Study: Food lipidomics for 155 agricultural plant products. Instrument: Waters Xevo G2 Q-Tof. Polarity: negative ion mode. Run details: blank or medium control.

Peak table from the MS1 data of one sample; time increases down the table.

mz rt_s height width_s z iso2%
124.048 181 1.8e2 2 - -
199.804 181 3.7e2 2 - -
136.862 181 1.4e2 3 - -
130.044 181 1.7e2 2 - -
164.834 181 3.1e2 2 - -
109.044 182 4.8e2 2 - -
695.461 182 3.2e2 2 - -
257.820 182 2.5e2 1 - -
137.008 182 2.9e2 1 - -
144.883 183 2.8e2 6 - -
146.934 183 1.4e2 4 - -
164.834 183 3.5e2 2 - -
142.881 183 3.1e2 9 - -
143.865 184 3.9e2 2 - -
127.047 184 1.5e2 2 - -
210.880 184 1.2e2 2 - -
199.808 184 2.0e2 3 - -
168.987 184 1.2e2 2 - -
671.476 184 3.1e2 2 - -
132.869 184 1.8e2 1 - -
214.876 185 2.5e2 2 - -
270.835 185 1.6e2 2 - -
263.892 185 1.4e2 4 - -
174.954 185 2.4e2 1 - -
173.041 186 1.7e2 2 - -
146.878 186 1.3e2 2 - -
142.885 186 2.2e2 2 - -
144.873 186 2.0e2 2 - -
186.853 186 1.4e2 2 - -
134.860 186 1.2e2 2 - -
324.713 187 3.4e2 4 - -
168.886 187 2.8e2 4 - -
199.810 187 2.7e2 2 - -
180.924 187 1.8e2 3 - -
122.894 187 2.1e2 2 - -
144.886 188 1.8e2 2 - -
167.881 188 1.3e2 2 - -
135.046 188 1.2e2 5 - -
182.923 188 2.6e2 2 - -
132.866 188 2.6e2 2 - -
102.947 188 2.5e2 2 - -
318.716 188 2.1e2 5 - -
695.454 189 4.9e2 2 - -
199.802 189 4.5e2 2 - -
137.012 189 3.3e2 3 - -
143.866 189 2.3e2 2 - -
341.044 189 1.6e2 2 - -
672.476 189 1.5e2 4 - -
199.807 190 4.4e2 6 - -
255.824 190 3.2e2 2 - -
180.919 190 1.3e2 4 - -
669.445 190 2.8e2 5 - -
134.865 191 2.6e2 1 - -
169.875 191 2.0e2 2 - -
255.820 192 2.8e2 3 - -
257.819 192 2.0e2 2 - -
186.859 192 1.8e2 2 - -
672.464 192 1.7e2 7 - -
146.940 192 1.6e2 3 - -
696.460 192 1.3e2 2 - -
320.717 192 4.7e2 6 - -
263.895 193 4.0e2 2 - -
216.903 193 2.5e2 2 - -
189.855 194 4.2e2 2 - -
106.041 194 2.8e2 2 - -
261.893 194 3.0e2 2 - -
130.043 194 1.8e2 2 - -
174.955 195 2.6e2 2 - -
136.049 195 2.4e2 2 - -
123.058 195 1.8e2 3 - -
214.884 195 1.7e2 3 - -
127.051 195 1.2e2 2 - -
107.026 195 1.2e2 3 - -
189.859 195 4.7e2 6 - -
322.713 195 4.4e2 6 - -
137.011 195 4.1e2 2 - -
144.883 195 2.5e2 4 - -
257.822 196 3.1e2 3 - -
697.469 196 2.9e2 2 - -
142.881 196 2.6e2 4 - -
124.050 196 1.3e2 2 - -
164.839 196 2.7e2 6 - -
669.448 196 2.3e2 3 - -
263.891 196 2.0e2 1 - -
144.880 197 2.9e2 2 - -
672.455 197 1.7e2 2 - -
693.460 197 1.4e2 1 - -
180.925 197 2.8e2 3 - -
669.453 197 2.5e2 2 - -
169.877 198 1.4e2 5 - -
166.835 198 1.3e2 2 - -
146.877 198 2.8e2 1 - -
320.711 198 4.0e2 2 - -
136.051 198 1.4e2 2 - -
134.864 199 2.9e2 5 - -
124.053 199 1.9e2 2 - -
257.818 199 2.4e2 3 - -
695.469 199 4.3e2 2 - -
106.041 199 2.8e2 3 - -
697.474 199 1.5e2 2 - -
320.718 200 3.2e2 3 - -
168.888 200 3.1e2 3 - -
210.953 200 1.8e2 3 - -
174.960 200 1.4e2 1 - -
143.869 201 4.4e2 2 - -
182.839 201 1.7e2 2 - -
132.868 201 2.0e2 4 - -
309.079 201 1.9e2 4 - -
123.055 201 4.4e2 2 - -
180.924 201 2.8e2 3 - -
144.881 202 3.7e2 6 - -
672.461 202 3.6e2 1 - -
263.892 202 1.8e2 3 - -
102.951 203 3.9e2 2 - -
695.473 203 3.1e2 2 - -
255.818 203 2.9e2 2 - -
669.449 203 2.4e2 4 - -
697.467 203 1.2e2 3 - -
146.878 203 3.5e2 3 - -
168.887 203 2.2e2 3 - -
693.456 203 2.1e2 2 - -
146.936 204 2.3e2 2 - -
320.714 204 4.0e2 4 - -
144.882 204 3.2e2 1 - -
216.909 204 2.6e2 3 - -
174.953 205 1.6e2 2 - -
134.868 205 3.2e2 2 - -
220.844 205 1.8e2 3 - -
297.865 205 1.3e2 2 - -
167.878 205 1.1e2 2 - -
320.718 205 3.6e2 4 - -
181.935 205 1.2e2 2 - -
695.466 206 2.4e2 2 - -
142.886 206 2.1e2 2 - -
144.878 206 2.8e2 2 - -
164.837 207 2.5e2 3 - -
143.869 207 2.1e2 4 - -
134.036 207 1.5e2 7 - -
169.874 207 1.5e2 2 - -
186.858 207 1.3e2 3 - -
695.455 207 3.5e2 2 - -
670.439 207 1.2e2 2 - -
143.863 207 2.4e2 2 - -
182.925 208 3.2e2 2 - -
169.877 208 3.2e2 1 - -
672.466 208 1.7e2 1 - -
697.488 208 1.7e2 3 - -
286.760 208 1.5e2 3 - -
138.018 209 1.2e2 2 - -
671.466 209 4.8e2 3 - -
695.473 209 3.8e2 2 - -
144.882 209 3.3e2 2 - -
224.896 209 1.2e2 2 - -
174.953 209 1.1e2 1 - -
141.872 210 3.3e2 4 - -
793.421 210 1.3e2 2 - -
106.041 210 2.5e2 2 - -
696.467 210 2.1e2 3 - -
693.453 210 1.8e2 3 - -
120.056 210 1.7e2 2 - -
142.882 211 3.4e2 2 - -
186.853 211 1.8e2 2 - -
182.839 211 1.8e2 4 - -
189.858 211 3.2e2 3 - -
164.835 211 3.2e2 2 - -
180.924 211 1.8e2 3 - -
106.042 212 2.8e2 1 - -
132.868 212 1.1e2 7 - -
125.033 213 2.2e2 2 - -
324.715 213 4.1e2 2 - -
693.443 213 3.8e2 3 - -
143.868 213 2.8e2 3 - -
138.017 213 1.3e2 1 - -
142.885 214 2.7e2 2 - -
134.035 214 2.4e2 3 - -
299.860 214 1.6e2 2 - -
263.888 214 1.5e2 4 - -
216.910 214 3.8e2 3 - -
123.056 214 2.6e2 3 - -
182.833 215 1.4e2 3 - -
117.019 215 1.3e2 2 - -
322.715 215 4.8e2 4 - -
259.814 215 2.5e2 2 - -
695.460 215 4.5e2 8 - -
168.888 215 2.9e2 2 - -
146.875 215 2.8e2 1 - -
144.878 216 4.0e2 5 - -
169.877 216 1.5e2 1 - -
142.878 216 2.3e2 2 - -
216.910 216 3.6e2 2 - -
324.712 216 1.7e2 2 - -
320.720 216 4.9e2 3 - -
136.050 216 2.3e2 2 - -
141.876 216 1.8e2 2 - -
255.823 217 3.7e2 7 - -
123.058 217 2.8e2 2 - -
143.863 217 2.1e2 2 - -
106.038 217 4.2e2 2 - -
137.008 217 1.8e2 2 - -
299.200 217 1.6e2 2 - -
